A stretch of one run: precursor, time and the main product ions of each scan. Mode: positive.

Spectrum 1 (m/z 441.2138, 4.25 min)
162.075, 999
196.089, 583
245.138, 437
279.078, 593
291.119, 437
303.119, 333
348.196, 541
360.250, 510
400.890, 781
409.238, 343
423.242, 479
424.237, 562
431.096, 406
439.220, 812

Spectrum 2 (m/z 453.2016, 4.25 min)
89.059, 732
133.085, 821
171.112, 593
177.056, 623
209.079, 662
221.079, 554
251.146, 455
253.121, 563
256.977, 732
279.160, 534
307.099, 475
323.222, 870
333.207, 435
451.263, 999

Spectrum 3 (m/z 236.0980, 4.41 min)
86.098, 999
113.061, 453
163.049, 366
195.085, 266
229.991, 320

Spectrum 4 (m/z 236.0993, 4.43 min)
86.097, 689
97.098, 928
175.066, 999
179.033, 816
194.984, 999

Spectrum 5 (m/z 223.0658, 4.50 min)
120.983, 160
179.061, 133
200.980, 194
206.947, 174
223.064, 999

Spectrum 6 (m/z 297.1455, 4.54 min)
83.085, 46
107.049, 999
108.049, 166
125.028, 118
133.068, 125
137.131, 123
154.092, 145
179.011, 118
190.162, 50
191.107, 88
194.074, 75
199.996, 112
222.946, 107
273.009, 77

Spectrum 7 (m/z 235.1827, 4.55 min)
86.096, 235
106.068, 37
108.044, 76
188.113, 104
209.033, 58
217.108, 65
235.179, 999

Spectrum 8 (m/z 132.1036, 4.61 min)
86.096, 338
132.101, 999

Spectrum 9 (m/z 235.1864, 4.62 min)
86.097, 999
131.050, 458
175.058, 201
193.971, 590
229.992, 451

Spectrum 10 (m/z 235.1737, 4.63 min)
86.094, 999
179.077, 478
201.136, 453
217.110, 350

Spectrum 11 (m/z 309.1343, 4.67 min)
160.092, 642
169.117, 568
177.125, 293
195.099, 587
227.152, 101
275.147, 248
281.212, 101
287.019, 633
290.189, 394
292.202, 954
299.072, 522
307.152, 999

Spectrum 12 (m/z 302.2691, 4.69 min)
113.063, 317
175.110, 193
190.175, 240
207.209, 206
243.037, 90
243.101, 214
246.217, 133
264.231, 197
266.245, 999
267.256, 184
284.262, 321
284.959, 219
302.272, 630

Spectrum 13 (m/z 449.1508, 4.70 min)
241.153, 242
259.148, 181
282.145, 177
287.163, 188
309.122, 276
375.018, 177
393.084, 999
399.104, 215
399.169, 198
411.232, 205
425.046, 211
430.247, 334
439.191, 208
447.236, 286

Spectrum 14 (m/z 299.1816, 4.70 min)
237.963, 208
259.252, 127
266.140, 176
275.257, 75
295.851, 36
299.179, 999

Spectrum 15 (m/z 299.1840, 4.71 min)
150.065, 159
170.208, 106
237.175, 77
238.148, 198
245.917, 177
247.906, 132
257.239, 148
258.252, 285
263.159, 122
299.183, 999

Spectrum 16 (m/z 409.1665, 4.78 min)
139.075, 205
210.949, 158
213.122, 198
289.103, 185
323.234, 178
338.006, 198
351.170, 175
357.182, 158
365.956, 165
371.058, 235
385.253, 165
391.286, 172
407.330, 188
409.163, 999

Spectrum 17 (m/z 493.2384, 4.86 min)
149.130, 230
165.055, 128
174.103, 340
193.087, 181
231.133, 138
284.966, 248
299.066, 135
377.266, 138
410.061, 149
429.286, 177
443.013, 124
459.249, 188
473.279, 124
493.238, 999

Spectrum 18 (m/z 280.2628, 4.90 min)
148.082, 89
149.020, 142
172.087, 44
176.035, 38
185.086, 109
191.140, 69
196.988, 75
200.040, 47
235.239, 65
250.245, 243
275.737, 36
280.266, 999

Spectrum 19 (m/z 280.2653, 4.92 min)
206.109, 147
217.193, 150
233.116, 189
260.061, 60
260.232, 199
263.257, 165
265.218, 215
275.071, 118
278.251, 123
280.266, 999

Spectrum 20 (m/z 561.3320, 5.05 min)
189.110, 393
213.108, 250
228.123, 242
229.132, 237
231.124, 258
245.137, 258
273.137, 225
369.228, 258
373.218, 999
374.214, 311
387.244, 692
401.214, 319
543.315, 369
543.338, 389

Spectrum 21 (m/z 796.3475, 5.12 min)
129.016, 193
172.113, 144
173.112, 153
267.012, 112
281.073, 120
291.160, 90
409.164, 999
410.163, 393
440.859, 101
495.316, 95
584.149, 88
665.272, 127
762.039, 97
792.417, 88

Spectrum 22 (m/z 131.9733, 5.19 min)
86.097, 999
98.985, 219

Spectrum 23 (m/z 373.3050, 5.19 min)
153.093, 269
193.048, 284
197.033, 159
201.161, 132
235.091, 170
248.986, 189
254.245, 655
255.256, 462
300.073, 185
335.222, 136
355.230, 265
367.928, 208
371.284, 208
373.309, 999

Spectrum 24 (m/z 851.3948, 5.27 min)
119.085, 43
245.951, 44
250.921, 41
303.124, 44
315.187, 37
437.196, 999
438.198, 248
440.195, 73
456.949, 40
563.960, 41
794.810, 41
808.000, 156
808.991, 51
851.386, 43

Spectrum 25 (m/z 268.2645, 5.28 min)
97.105, 95
211.205, 100
238.245, 73
245.096, 69
268.267, 999

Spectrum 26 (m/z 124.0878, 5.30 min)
123.057, 143
123.080, 202
124.038, 55
124.070, 125
124.087, 999

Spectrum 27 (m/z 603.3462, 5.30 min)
98.102, 94
125.097, 77
171.102, 116
189.114, 314
227.127, 999
245.136, 210
397.219, 323
398.227, 127
415.232, 868
416.242, 211
567.320, 480
568.317, 197
585.322, 417
586.334, 211

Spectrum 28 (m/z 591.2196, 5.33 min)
117.086, 98
137.060, 336
189.089, 252
203.107, 280
204.108, 197
205.046, 115
247.060, 999
248.065, 278
265.072, 118
327.163, 180
329.166, 144
589.272, 108
589.357, 124
591.220, 150

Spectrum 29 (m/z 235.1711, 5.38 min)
86.095, 999
161.993, 495
210.857, 723
212.998, 618

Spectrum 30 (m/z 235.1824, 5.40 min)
86.098, 281
101.061, 80
125.031, 95
199.055, 119
210.956, 130
235.179, 999

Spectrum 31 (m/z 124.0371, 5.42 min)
108.042, 227
124.036, 999

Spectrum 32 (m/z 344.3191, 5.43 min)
97.014, 165
109.108, 205
205.115, 183
284.199, 195
288.272, 208
290.143, 208
302.055, 195
306.283, 250
308.292, 999
309.299, 657
325.263, 257
326.253, 202
341.133, 541
344.315, 229

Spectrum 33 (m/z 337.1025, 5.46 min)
93.070, 820
167.086, 865
209.080, 686
217.059, 582
221.998, 596
227.185, 477
263.083, 582
288.821, 209
293.905, 984
326.919, 775
335.223, 999

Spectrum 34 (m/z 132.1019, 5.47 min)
86.098, 344
132.100, 999

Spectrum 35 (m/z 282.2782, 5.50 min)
83.048, 259
135.113, 86
153.053, 173
247.162, 86
259.907, 132
265.098, 57
282.276, 999

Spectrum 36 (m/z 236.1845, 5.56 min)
86.102, 999
123.079, 802
209.078, 696

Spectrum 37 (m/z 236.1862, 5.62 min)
86.096, 999
175.977, 647
216.965, 352
218.010, 661
218.114, 837

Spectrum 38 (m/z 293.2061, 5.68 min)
151.108, 814
153.040, 538
163.115, 538
196.032, 984
209.187, 999
221.189, 692
230.076, 938
231.205, 646
233.181, 630
235.174, 507
237.103, 907
257.198, 553
275.194, 692
291.039, 446

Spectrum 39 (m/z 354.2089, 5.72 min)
83.085, 150
95.016, 128
131.093, 104
185.033, 104
192.958, 89
207.139, 83
223.179, 120
291.203, 89
313.185, 388
314.186, 126
315.148, 100
331.193, 999
332.194, 93
332.307, 73

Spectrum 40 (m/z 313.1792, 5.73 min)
85.098, 671
91.051, 947
92.057, 933
127.114, 697
137.058, 999
149.134, 684
175.109, 854
177.018, 880
209.130, 697
231.072, 684
268.093, 815
295.136, 867
296.232, 802
296.287, 894

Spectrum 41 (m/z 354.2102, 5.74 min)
107.085, 162
195.050, 151
207.081, 151
267.158, 171
293.138, 151
313.181, 585
313.280, 130
314.180, 316
315.113, 122
331.194, 999
331.303, 200
333.188, 151
352.197, 156
354.206, 127

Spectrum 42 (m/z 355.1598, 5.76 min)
84.051, 284
99.044, 284
148.059, 238
199.034, 299
264.888, 294
271.123, 218
289.164, 259
307.093, 274
313.188, 999
314.191, 578
331.193, 776
331.301, 380
332.209, 208
353.291, 233

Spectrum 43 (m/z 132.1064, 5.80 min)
86.096, 999

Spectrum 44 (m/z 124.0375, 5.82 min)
123.096, 105
123.695, 34
124.037, 213
124.087, 999

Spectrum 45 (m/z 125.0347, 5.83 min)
102.969, 999

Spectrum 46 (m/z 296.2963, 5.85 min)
213.101, 132
232.923, 209
238.220, 166
269.214, 163
273.001, 155
281.175, 213
282.166, 43
296.299, 999

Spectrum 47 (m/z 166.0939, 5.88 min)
124.089, 167
125.985, 305
143.997, 89
148.121, 107
149.072, 153
166.096, 999

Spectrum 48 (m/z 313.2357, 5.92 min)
102.067, 24
205.194, 75
229.150, 69
253.247, 60
271.171, 59
283.172, 31
313.233, 999

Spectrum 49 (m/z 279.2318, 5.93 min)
92.055, 103
95.081, 232
107.085, 82
117.076, 98
123.116, 245
135.081, 139
137.129, 216
181.121, 94
181.169, 94
201.159, 96
209.152, 94
212.998, 82
261.218, 76
279.229, 999

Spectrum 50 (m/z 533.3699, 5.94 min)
133.089, 203
137.095, 207
150.964, 207
173.853, 145
183.099, 254
183.127, 189
201.142, 145
217.146, 203
227.123, 174
347.229, 203
348.216, 174
402.187, 207
414.308, 193
533.371, 999

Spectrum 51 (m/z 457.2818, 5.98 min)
195.116, 135
227.117, 79
277.208, 143
303.183, 106
331.136, 83
339.128, 100
343.112, 100
343.219, 68
369.152, 106
385.245, 100
407.890, 95
455.333, 83
455.368, 155
457.277, 999

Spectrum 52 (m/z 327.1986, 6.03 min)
85.103, 226
122.102, 211
125.091, 211
159.012, 274
177.022, 394
185.030, 298
185.129, 317
189.074, 303
240.112, 274
268.277, 250
292.234, 207
292.312, 250
309.284, 317
310.309, 999

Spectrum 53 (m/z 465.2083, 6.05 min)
178.012, 209
293.177, 160
365.154, 258
376.202, 160
385.292, 999
387.294, 193
405.295, 166
415.127, 268
435.156, 160
436.165, 219
440.146, 160
441.149, 166
458.172, 199
459.087, 166

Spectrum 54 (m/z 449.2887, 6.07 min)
125.133, 175
222.974, 207
225.127, 207
238.145, 226
261.131, 198
293.209, 170
305.215, 221
337.163, 166
365.140, 212
392.229, 350
405.295, 193
419.179, 387
437.182, 281
449.288, 999

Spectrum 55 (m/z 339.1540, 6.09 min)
83.086, 209
237.163, 103
275.197, 134
277.071, 151
317.393, 48
339.155, 999

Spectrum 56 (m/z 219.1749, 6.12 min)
119.048, 164
163.114, 122
183.099, 159
212.912, 167
219.173, 999

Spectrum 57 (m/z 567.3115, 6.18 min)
167.081, 96
173.116, 102
201.012, 82
217.043, 96
225.159, 93
255.119, 107
256.133, 93
291.068, 125
379.213, 165
403.254, 82
411.198, 105
419.175, 82
458.176, 102
567.320, 999

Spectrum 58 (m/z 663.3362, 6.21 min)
109.104, 79
175.015, 78
232.140, 83
373.188, 71
380.241, 64
381.240, 75
399.325, 77
436.332, 76
543.380, 218
544.390, 83
621.333, 70
643.414, 118
645.385, 70
663.337, 999

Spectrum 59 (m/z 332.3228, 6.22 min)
89.059, 142
91.052, 388
150.028, 115
166.114, 148
207.121, 90
212.979, 38
240.270, 999
241.263, 294
273.181, 115
285.196, 61
307.215, 113

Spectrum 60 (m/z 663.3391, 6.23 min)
207.074, 713
223.099, 649
227.124, 895
227.176, 895
229.158, 623
246.151, 623
254.202, 597
283.105, 649
315.176, 597
317.206, 675
453.345, 740
485.322, 597
543.368, 597
583.429, 999

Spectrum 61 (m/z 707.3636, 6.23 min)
127.038, 173
185.097, 158
187.100, 161
233.119, 182
251.124, 190
267.113, 164
385.179, 164
407.162, 167
468.331, 196
587.420, 217
665.363, 173
673.413, 196
704.449, 164
707.365, 999

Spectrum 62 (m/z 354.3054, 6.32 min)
90.047, 238
99.041, 265
113.065, 274
149.058, 171
156.078, 256
177.088, 859
187.149, 252
254.109, 166
269.222, 189
313.288, 437
324.285, 256
331.300, 999
333.290, 283
352.299, 211

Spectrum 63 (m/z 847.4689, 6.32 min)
125.050, 179
241.061, 135
246.148, 209
326.337, 116
327.042, 118
405.136, 174
413.789, 153
430.181, 130
503.368, 128
574.014, 144
584.936, 125
808.001, 701
844.541, 121
847.459, 999

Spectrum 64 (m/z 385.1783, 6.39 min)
182.037, 317
187.080, 221
189.091, 230
250.176, 211
297.287, 538
299.275, 293
332.148, 250
335.191, 230
341.210, 221
343.220, 283
371.275, 240
383.188, 322
383.208, 264
385.183, 999

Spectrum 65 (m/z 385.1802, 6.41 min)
107.087, 556
109.100, 348
177.163, 360
184.074, 303
189.160, 209
261.255, 354
266.075, 278
297.281, 999
333.272, 284
342.210, 221
343.204, 487
344.217, 411
365.266, 335
379.236, 461

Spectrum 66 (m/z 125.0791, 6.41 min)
102.608, 999

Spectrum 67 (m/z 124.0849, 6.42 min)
123.090, 58
124.053, 133
124.087, 999

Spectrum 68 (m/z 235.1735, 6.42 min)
86.093, 999
117.092, 259
188.091, 302
207.064, 333

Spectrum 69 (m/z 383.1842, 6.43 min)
91.058, 197
123.118, 107
227.107, 106
257.117, 91
271.239, 118
279.989, 129
323.018, 87
341.222, 116
342.226, 175
348.814, 96
359.228, 339
364.320, 87
381.233, 124
383.185, 999

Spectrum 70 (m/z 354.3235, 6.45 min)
131.088, 129
139.153, 129
147.123, 134
177.164, 136
183.138, 198
189.119, 113
253.292, 124
276.296, 126
280.230, 136
291.199, 147
331.310, 489
332.303, 219
335.298, 219
354.320, 999

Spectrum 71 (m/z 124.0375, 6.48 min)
115.965, 333
124.040, 999

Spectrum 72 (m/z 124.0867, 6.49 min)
123.038, 72
123.090, 108
123.116, 40
124.036, 287
124.087, 999
124.149, 17

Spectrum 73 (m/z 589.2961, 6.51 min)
97.072, 161
141.123, 119
143.107, 98
172.102, 124
201.147, 145
203.106, 100
228.135, 93
239.093, 111
304.991, 117
343.221, 98
429.263, 139
438.878, 130
469.347, 219
589.304, 999

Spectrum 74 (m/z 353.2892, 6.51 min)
98.046, 137
145.111, 163
181.030, 135
181.046, 163
253.090, 160
259.095, 192
313.287, 160
331.307, 999
332.335, 160
333.294, 143
349.318, 280
350.328, 155
351.223, 280
351.261, 117

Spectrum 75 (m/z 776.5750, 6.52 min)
89.060, 296
133.085, 397
177.116, 447
185.113, 206
235.145, 227
338.931, 281
365.248, 209
415.227, 231
417.080, 209
464.233, 238
678.439, 206
694.000, 350
695.011, 224
776.567, 999

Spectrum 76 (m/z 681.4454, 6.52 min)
115.073, 504
137.097, 728
140.066, 765
167.144, 532
175.108, 495
248.155, 504
253.153, 579
266.153, 523
413.256, 569
417.152, 551
454.338, 598
491.303, 672
539.260, 598
679.408, 999

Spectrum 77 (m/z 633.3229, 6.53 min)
113.992, 32
173.134, 36
255.126, 33
293.122, 40
369.242, 38
373.225, 38
462.005, 33
485.302, 33
501.380, 34
513.364, 33
514.374, 45
596.366, 35
617.388, 36
633.325, 999

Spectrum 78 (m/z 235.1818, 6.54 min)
86.096, 154
235.179, 999

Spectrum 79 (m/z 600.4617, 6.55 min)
89.054, 77
133.081, 176
177.111, 216
213.214, 98
243.010, 111
283.175, 86
399.244, 80
415.250, 102
431.128, 108
521.008, 86
583.440, 271
584.431, 112
598.339, 87
600.466, 999

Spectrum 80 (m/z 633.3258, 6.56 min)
186.083, 127
227.139, 129
239.082, 87
243.045, 170
279.089, 106
287.063, 85
339.136, 94
359.328, 115
497.311, 117
509.283, 103
513.381, 149
553.447, 90
619.388, 88
633.326, 999

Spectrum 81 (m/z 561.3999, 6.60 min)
95.084, 63
129.095, 100
151.113, 101
187.152, 57
203.177, 91
220.143, 65
233.155, 107
297.233, 57
453.340, 61
481.333, 99
482.333, 95
500.344, 119
541.352, 57
561.393, 999

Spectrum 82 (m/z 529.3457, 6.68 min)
123.044, 229
144.111, 268
169.086, 255
183.103, 463
235.123, 229
249.154, 493
277.171, 260
341.214, 281
379.262, 281
409.309, 229
451.325, 437
469.330, 999
470.335, 398
513.368, 246

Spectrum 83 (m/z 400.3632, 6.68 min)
245.072, 69
257.986, 71
283.258, 173
287.043, 106
296.299, 139
311.294, 999
312.298, 373
317.202, 130
339.259, 100
340.263, 106
370.273, 71
384.387, 82
398.202, 90
398.277, 98

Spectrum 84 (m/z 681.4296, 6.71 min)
113.059, 80
183.096, 78
184.082, 82
215.135, 94
295.223, 80
297.171, 89
340.150, 88
361.192, 83
433.321, 80
441.227, 78
597.917, 92
678.460, 122
679.422, 211
681.432, 999

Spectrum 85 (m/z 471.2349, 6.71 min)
147.111, 60
151.111, 72
169.126, 79
185.129, 79
189.113, 70
212.090, 81
227.051, 88
240.104, 65
289.135, 101
324.180, 62
329.238, 60
391.283, 62
391.341, 73
471.238, 999

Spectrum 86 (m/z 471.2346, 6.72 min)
169.037, 122
173.097, 81
195.117, 132
217.194, 160
285.077, 119
312.207, 57
321.239, 56
331.258, 56
347.276, 91
365.287, 54
392.314, 57
392.376, 54
451.338, 85
471.236, 999

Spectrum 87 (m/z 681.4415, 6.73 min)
103.053, 524
105.073, 815
269.152, 562
323.186, 485
333.220, 650
339.292, 650
351.258, 756
493.334, 514
523.370, 553
661.452, 485
663.438, 650
678.444, 766
679.420, 999
679.504, 533

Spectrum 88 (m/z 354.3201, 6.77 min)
98.046, 112
99.063, 103
131.088, 90
147.083, 105
197.193, 95
245.224, 141
263.237, 93
295.257, 117
313.295, 158
315.292, 99
331.302, 955
332.302, 99
349.311, 115
354.319, 999

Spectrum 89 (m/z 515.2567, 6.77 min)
89.058, 387
133.089, 435
135.122, 532
191.176, 395
209.119, 596
229.126, 403
253.153, 411
283.180, 443
287.196, 548
395.308, 476
403.155, 403
409.187, 427
453.352, 999
513.350, 620

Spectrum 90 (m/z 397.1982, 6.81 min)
109.105, 117
151.147, 81
159.012, 64
191.176, 102
205.192, 52
207.134, 63
219.174, 70
255.138, 109
296.285, 151
304.272, 76
339.252, 51
379.220, 52
383.127, 75
397.196, 999

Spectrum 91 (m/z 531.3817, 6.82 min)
101.062, 158
115.070, 152
133.089, 243
163.156, 223
175.076, 164
190.134, 217
219.097, 166
251.196, 150
330.193, 152
435.359, 474
452.391, 488
500.345, 152
529.350, 680
531.388, 999

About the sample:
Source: Homo sapiens
MS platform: maXis
Preparation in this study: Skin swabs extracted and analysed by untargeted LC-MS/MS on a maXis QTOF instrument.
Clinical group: healthy
Material: skin swab
Data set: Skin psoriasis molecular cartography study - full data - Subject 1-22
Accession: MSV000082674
